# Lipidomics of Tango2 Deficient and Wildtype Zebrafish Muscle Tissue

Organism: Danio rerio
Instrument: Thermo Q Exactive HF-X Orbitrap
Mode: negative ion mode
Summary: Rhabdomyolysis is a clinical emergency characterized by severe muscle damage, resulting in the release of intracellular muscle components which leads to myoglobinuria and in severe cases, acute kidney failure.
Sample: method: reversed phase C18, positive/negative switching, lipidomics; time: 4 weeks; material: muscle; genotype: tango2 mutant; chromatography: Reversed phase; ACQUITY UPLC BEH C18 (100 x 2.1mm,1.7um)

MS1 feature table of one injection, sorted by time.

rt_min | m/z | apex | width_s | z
7.87 | 710.479 | 1.2e6 | 8 | 1
7.87 | 868.572 | 6.1e5 | 12 | -
7.89 | 828.484 | 1.2e6 | 16 | -
7.89 | 850.467 | 4.4e5 | 5 | -
7.91 | 900.483 | 4.5e6 | 17 | -
7.91 | 902.492 | 8.6e5 | 28 | -
7.91 | 301.688 | 8.1e5 | 7 | -
7.91 | 839.091 | 5.5e5 | 50 | -
7.94 | 614.448 | 4.0e6 | 9 | 1
7.94 | 1758.008 | 1.6e6 | 15 | 1
7.94 | 812.502 | 1.5e6 | 7 | 1
7.94 | 893.537 | 9.2e5 | 5 | -
7.94 | 916.457 | 6.6e5 | 16 | -
7.96 | 1624.068 | 8.2e5 | 7 | 1
7.96 | 560.437 | 7.0e5 | 7 | -
7.96 | 794.479 | 6.4e5 | 11 | -
7.96 | 602.448 | 6.4e5 | 9 | -
7.96 | 1631.022 | 6.1e5 | 11 | -
7.96 | 203.032 | 4.9e5 | 82 | -
7.96 | 481.428 | 4.9e5 | 11 | -
7.98 | 1656.033 | 5.4e6 | 8 | 1
7.98 | 1600.063 | 4.3e6 | 7 | 1
7.98 | 737.498 | 1.8e6 | 9 | -
7.98 | 473.284 | 1.7e6 | 20 | 1
7.98 | 839.523 | 1.5e6 | 13 | 1
7.98 | 890.521 | 1.3e6 | 9 | 1
7.98 | 277.217 | 8.0e5 | 9 | -
7.98 | 978.427 | 7.4e5 | 12 | -
7.98 | 1678.017 | 7.0e5 | 13 | 1
7.98 | 969.475 | 6.6e5 | 15 | -
7.98 | 891.394 | 5.7e5 | 15 | -
7.98 | 1665.064 | 4.5e5 | 7 | -
7.98 | 726.648 | 4.0e5 | 20 | -
7.98 | 501.016 | 3.8e5 | 33 | -
7.98 | 266.987 | 3.8e5 | 39 | -
7.98 | 393.338 | 3.2e5 | 13 | -
8.00 | 1674.082 | 4.2e6 | 7 | 1
8.00 | 1730.048 | 3.6e6 | 9 | 1
8.00 | 886.518 | 1.5e6 | 12 | 1
8.00 | 1748.100 | 1.2e6 | 5 | 1
